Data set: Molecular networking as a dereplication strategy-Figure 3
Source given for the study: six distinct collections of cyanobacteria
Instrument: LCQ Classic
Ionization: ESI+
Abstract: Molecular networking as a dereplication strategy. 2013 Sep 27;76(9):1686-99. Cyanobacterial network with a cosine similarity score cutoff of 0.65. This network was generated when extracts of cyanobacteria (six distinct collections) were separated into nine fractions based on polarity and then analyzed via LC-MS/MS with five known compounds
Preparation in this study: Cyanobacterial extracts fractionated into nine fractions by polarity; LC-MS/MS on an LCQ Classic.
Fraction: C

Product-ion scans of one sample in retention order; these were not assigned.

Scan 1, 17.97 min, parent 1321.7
443.0   2
575.8   4
654.0   3
765.8   4
777.8   6
866.8   3
878.0   15
878.9   5
887.1   2
966.8   4
977.8   11
978.8   8
990.0   24
991.1   6
1071.1   3
1077.9   20
1078.7   10
1089.9   74
1090.9   8
1169.8   4
1189.9   100
1190.9   21
1321.8   9

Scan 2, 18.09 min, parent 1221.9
665.7   11
667.1   3
678.0   2
734.1   5
765.9   6
777.9   3
857.6   7
865.8   16
878.1   36
878.9   6
890.0   16
957.6   2
977.9   56
978.9   17
990.0   69
990.9   9
1069.9   8
1070.9   9
1089.9   100
1091.0   20
1108.0   2
1201.6   5

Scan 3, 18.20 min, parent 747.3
304.0   6
336.0   32
521.0   38
599.2   4
715.3   100

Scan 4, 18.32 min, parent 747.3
303.9   2
335.9   22
521.1   33
567.2   3
715.3   100

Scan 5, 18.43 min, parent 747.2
336.0   27
457.8   2
521.0   29
702.0   3
714.6   3
715.3   100

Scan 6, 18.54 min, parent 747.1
336.0   22
521.0   30
617.8   2
715.3   100

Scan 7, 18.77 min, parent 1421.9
442.9   4
541.8   4
644.1   4
654.0   4
733.8   6
754.0   4
763.9   6
766.2   4
777.9   7
857.9   5
865.9   20
877.9   12
957.8   4
965.8   20
966.8   3
977.8   50
979.1   4
1065.6   6
1069.9   3
1077.9   55
1078.7   7
1089.9   41
1090.8   21
1127.0   4
1149.6   10
1157.8   15
1169.8   4
1178.8   3
1189.8   100
1190.9   4
1269.7   20
1285.4   4
1289.8   64
1290.6   43
1394.5   7
1422.3   4

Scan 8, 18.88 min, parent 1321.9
592.0   3
632.1   4
655.3   3
746.0   3
766.4   4
778.1   3
786.1   2
836.8   2
857.8   5
866.1   8
877.9   29
878.8   3
964.2   2
976.3   2
978.0   23
978.8   18
989.9   57
991.0   3
1077.8   41
1078.9   4
1089.9   82
1091.0   19
1097.8   3
1170.0   6
1189.8   100
1191.0   25
1192.5   3
1321.6   4

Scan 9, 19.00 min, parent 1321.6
566.0   4
666.0   6
675.0   2
745.9   5
754.9   3
765.9   2
766.9   4
845.8   3
858.0   5
877.9   23
945.8   2
958.2   4
969.8   2
977.8   33
978.7   7
989.9   38
1007.7   4
1077.9   36
1089.9   52
1169.4   2
1170.8   5
1189.8   100
1190.7   4
1296.8   2

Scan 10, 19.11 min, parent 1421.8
443.9   5
467.1   3
487.2   16
556.0   3
653.7   7
740.2   8
755.1   4
845.4   3
853.9   20
865.8   9
867.1   3
879.0   7
957.7   6
965.6   6
966.8   9
978.0   35
978.9   14
1058.0   2
1069.9   12
1077.9   38
1078.8   5
1084.6   3
1090.0   42
1090.9   10
1177.7   5
1178.7   10
1189.8   62
1190.5   28
1200.9   7
1262.2   11
1289.8   100
1290.8   45
1392.5   4

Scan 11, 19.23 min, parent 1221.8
500.8   4
554.6   2
666.9   4
758.2   6
777.4   12
779.1   4
857.7   3
866.0   5
878.1   21
878.9   8
889.8   20
969.7   11
977.5   13
978.1   15
979.1   3
980.1   4
989.8   60
991.1   8
1000.1   3
1049.9   4
1069.4   5
1089.9   100
1090.5   5
1221.4   17
1222.1   15

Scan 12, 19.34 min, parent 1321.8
460.1   3
532.0   7
545.6   5
554.7   2
653.8   2
655.4   4
705.9   3
766.3   7
766.9   6
863.3   5
866.1   9
877.8   16
879.0   23
946.0   9
957.7   7
965.7   27
977.8   30
978.9   7
989.8   29
990.8   8
1008.0   3
1070.9   3
1078.1   24
1078.9   16
1089.9   100
1090.9   24
1098.7   3
1189.9   91
1190.9   38
1192.0   3
1208.9   3
1301.9   4
1321.9   21

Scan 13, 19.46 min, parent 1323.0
453.7   22
642.8   15
746.0   5
764.0   9
767.2   12
777.8   12
847.8   9
858.8   21
879.0   6
966.6   5
979.0   15
979.9   3
990.9   4
1069.9   11
1077.9   7
1078.9   15
1089.9   17
1090.9   82
1092.0   26
1190.0   14
1191.0   100
1192.0   8
1276.1   13

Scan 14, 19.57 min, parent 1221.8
420.9   5
442.7   12
450.8   6
502.0   7
654.1   6
674.6   3
678.1   10
707.9   6
744.1   2
753.9   5
758.0   2
766.0   6
766.8   4
778.0   26
779.0   15
857.8   8
865.8   11
866.9   8
869.9   10
878.0   33
878.6   4
889.9   20
957.5   6
958.2   4
977.8   18
979.0   8
989.9   37
1069.9   14
1089.4   34
1090.0   100
1090.9   5
1107.5   3
1222.1   26

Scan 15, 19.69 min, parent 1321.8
533.8   3
554.1   2
645.8   6
654.6   10
665.8   7
765.9   7
785.9   3
857.6   6
866.0   4
866.9   3
878.1   10
879.0   2
965.9   3
977.8   20
989.8   25
1055.9   3
1070.4   2
1077.8   25
1078.7   16
1089.9   78
1091.0   8
1100.4   9
1112.6   8
1189.9   100
1190.8   23
1322.1   10

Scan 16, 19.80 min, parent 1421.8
554.2   2
644.0   3
666.9   5
753.8   4
848.0   3
858.1   7
865.9   11
878.0   11
887.2   3
966.1   23
966.8   4
978.0   44
1010.4   12
1013.2   9
1047.2   4
1077.9   59
1078.8   3
1089.8   54
1090.9   40
1093.6   4
1149.9   20
1170.1   8
1177.8   35
1178.8   16
1189.8   100
1190.9   18
1289.9   92
1290.7   30

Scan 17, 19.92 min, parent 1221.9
542.0   2
677.9   6
757.7   4
765.9   3
857.9   5
866.0   2
877.8   25
879.0   2
890.0   19
957.7   13
977.8   9
978.6   2
985.8   2
989.9   31
990.6   4
991.2   9
1070.1   2
1089.9   100
1091.0   22
1221.8   5

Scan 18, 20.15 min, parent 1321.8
421.8   8
545.9   4
633.8   5
766.0   15
866.0   9
866.8   23
876.1   4
877.9   22
878.7   5
886.7   2
928.6   7
957.8   3
966.1   3
966.8   4
977.9   50
979.0   4
989.8   48
990.7   19
1016.1   5
1057.9   9
1077.7   17
1079.1   5
1089.8   98
1090.7   3
1120.0   3
1189.2   13
1189.9   100
1190.9   20
1254.3   2
1321.9   8

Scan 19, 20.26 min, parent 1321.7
441.5   2
573.8   2
645.8   6
655.0   4
745.8   4
747.0   2
777.8   3
865.9   4
877.9   15
879.0   5
955.9   3
978.0   15
978.7   4
980.0   3
989.9   44
991.0   6
994.9   2
1058.0   3
1078.0   27
1089.9   62
1090.8   13
1169.7   2
1189.9   100
1190.9   24
1321.9   5

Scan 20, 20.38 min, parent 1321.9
466.6   7
654.1   3
665.7   4
766.1   3
846.2   3
857.9   3
865.9   3
877.9   14
878.9   3
954.8   4
965.9   8
966.8   7
977.9   25
990.0   26
990.9   12
1069.7   5
1077.9   34
1078.6   3
1089.9   72
1090.7   10
1171.0   2
1189.9   100
1191.0   10
1301.7   5
1322.0   13

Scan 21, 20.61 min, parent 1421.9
441.8   3
632.7   4
642.1   3
654.1   7
654.7   7
674.7   7
714.8   4
734.3   4
754.0   6
766.0   8
842.8   2
845.9   8
866.0   9
878.0   15
957.7   6
965.9   17
966.8   6
977.9   30
978.8   5
1016.9   10
1066.6   7
1075.9   9
1077.8   26
1078.9   17
1089.9   45
1090.8   14
1160.3   8
1177.8   4
1189.8   100
1190.9   13
1269.7   4
1288.4   11
1289.7   70
1290.6   26
1421.8   15

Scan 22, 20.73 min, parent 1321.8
542.9   6
631.9   3
778.1   3
865.9   9
866.7   4
877.8   16
878.8   4
965.8   2
967.0   2
977.9   27
979.0   8
989.9   29
991.0   4
1077.8   36
1078.9   9
1083.2   4
1089.9   55
1090.8   7
1189.8   100
1190.9   4
1279.9   3
1321.5   5

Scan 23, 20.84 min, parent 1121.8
533.9   6
565.6   9
677.6   4
679.2   13
777.8   30
869.9   7
877.7   32
889.8   64
897.9   4
970.2   5
989.8   100
1122.0   16

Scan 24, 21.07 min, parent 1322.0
442.1   5
555.2   4
646.3   2
677.9   3
766.0   14
767.1   4
778.0   3
857.8   5
865.8   3
877.9   19
908.4   6
965.8   12
966.7   3
969.9   5
975.7   4
977.9   20
979.4   16
989.9   28
990.8   8
1038.0   2
1077.9   37
1078.9   3
1090.0   57
1090.9   18
1098.8   7
1189.9   100
1191.0   28
1197.8   2
1257.0   2
1321.8   4

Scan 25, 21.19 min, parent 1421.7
553.9   2
803.9   6
866.2   8
877.8   17
945.7   7
966.8   7
978.0   50
978.8   7
1065.9   3
1077.8   21
1078.8   5
1089.8   32
1090.6   7
1114.8   9
1155.7   3
1158.1   3
1161.3   15
1177.6   19
1179.4   2
1189.9   34
1190.9   3
1251.3   4
1269.4   5
1270.8   3
1289.0   8
1289.9   100
1290.7   31
1421.6   5

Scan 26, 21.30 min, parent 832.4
424.6   33
478.5   9
492.0   8
492.6   46
549.5   7
560.3   62
605.1   4
628.4   63
696.3   100
764.4   50

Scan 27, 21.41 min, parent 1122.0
612.9   2
777.6   2
877.8   16
889.9   33
989.9   100
991.1   4

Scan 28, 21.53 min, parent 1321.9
573.7   5
590.2   10
657.8   4
745.7   4
747.0   2
766.9   7
777.9   2
846.0   7
846.9   4
857.9   2
865.8   7
877.8   9
878.9   5
935.8   6
967.0   4
977.7   28
979.0   7
990.0   29
991.0   13
1049.7   5
1058.6   5
1069.7   2
1077.9   17
1078.9   6
1080.2   6
1083.4   3
1089.8   71
1091.0   41
1189.9   100
1190.8   52
1321.6   8
1322.3   5

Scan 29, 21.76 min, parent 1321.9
443.9   3
543.0   7
552.2   2
554.9   4
565.9   7
611.6   3
652.8   2
733.7   7
745.9   4
765.8   4
846.6   2
865.6   5
866.5   2
877.9   13
957.9   7
966.0   3
966.6   7
978.0   22
979.0   26
989.8   38
990.9   6
998.8   3
1058.1   5
1077.9   21
1078.9   3
1089.9   64
1090.6   6
1169.3   2
1170.3   5
1189.9   100
1190.9   21

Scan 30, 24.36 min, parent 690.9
350.5   3
418.6   5
486.5   100
508.6   14
554.5   55
622.4   24
691.1   16

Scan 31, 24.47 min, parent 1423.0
542.9   3
635.0   6
653.9   6
667.2   8
734.7   7
743.9   5
754.0   6
766.1   7
846.6   12
863.7   8
865.8   25
866.9   2
877.9   8
957.8   6
959.0   2
965.8   6
977.8   35
978.8   29
1036.1   7
1077.5   9
1078.7   9
1080.0   8
1089.9   40
1091.0   15
1091.9   7
1166.7   6
1177.8   21
1178.8   12
1180.1   3
1189.9   100
1190.8   21
1198.7   3
1218.5   10
1269.9   6
1289.9   95
1290.8   36

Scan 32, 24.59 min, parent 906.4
358.5   13
362.6   11
430.6   25
486.7   6
498.4   16
504.2   35
520.0   9
566.6   72
634.2   34
644.4   10
684.1   24
701.8   23
702.4   100
770.4   52
906.1   5

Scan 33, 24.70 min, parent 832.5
288.7   35
364.5   5
424.5   54
430.6   7
490.6   10
492.5   13
559.9   3
560.5   18
566.4   2
612.0   5
628.4   52
694.6   5
696.4   100
718.6   17
764.3   63
768.7   8
811.9   3

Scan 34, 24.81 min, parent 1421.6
656.1   4
731.7   2
733.7   5
745.8   5
754.8   2
865.8   7
866.9   8
877.8   5
943.8   5
958.3   5
965.9   7
966.7   2
973.5   3
977.7   23
978.9   15
979.8   3
1058.2   2
1066.6   3
1077.9   36
1079.0   7
1086.0   3
1089.9   43
1090.9   16
1177.9   6
1178.6   6
1189.9   75
1269.7   2
1270.5   2
1289.9   100
1290.7   28
1353.1   7

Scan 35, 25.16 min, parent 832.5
288.6   14
294.5   5
331.2   6
356.4   7
424.6   18
486.6   10
492.5   20
554.3   5
558.4   3
560.4   70
605.2   10
622.5   12
628.4   22
677.2   5
689.6   4
696.5   100
702.4   6
735.8   10
764.3   41
814.2   11
818.0   4
832.2   4

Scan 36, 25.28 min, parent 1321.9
441.9   3
553.9   3
574.8   3
633.8   10
655.0   3
666.6   5
858.1   31
877.5   6
878.1   8
879.8   11
958.0   3
977.9   71
979.0   9
980.1   4
989.9   49
991.1   20
1077.7   25
1078.9   6
1090.0   66
1091.0   33
1109.1   2
1169.9   4
1189.7   100
1190.9   27
1259.7   4
1321.7   25

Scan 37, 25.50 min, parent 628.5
288.7   49
424.5   100
444.4   16
458.3   77
492.5   64
508.1   15
548.4   30
560.4   58
583.1   28
611.3   97
619.1   58
628.4   62

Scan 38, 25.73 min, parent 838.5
362.4   11
430.6   35
498.4   21
556.6   3
565.2   4
566.4   81
630.5   12
634.4   34
680.5   13
702.4   100
770.2   42
815.9   8
819.3   9
828.4   17
838.6   9

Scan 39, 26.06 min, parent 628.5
209.2   24
356.7   4
424.5   64
492.5   100
523.6   10
560.8   23
578.4   16
582.2   15
596.7   20
605.0   17
611.3   12

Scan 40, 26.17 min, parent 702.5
362.5   60
430.4   100
498.4   21
566.5   50
604.0   14
634.5   11
655.6   10
666.1   5
673.4   7
696.1   14
702.8   17
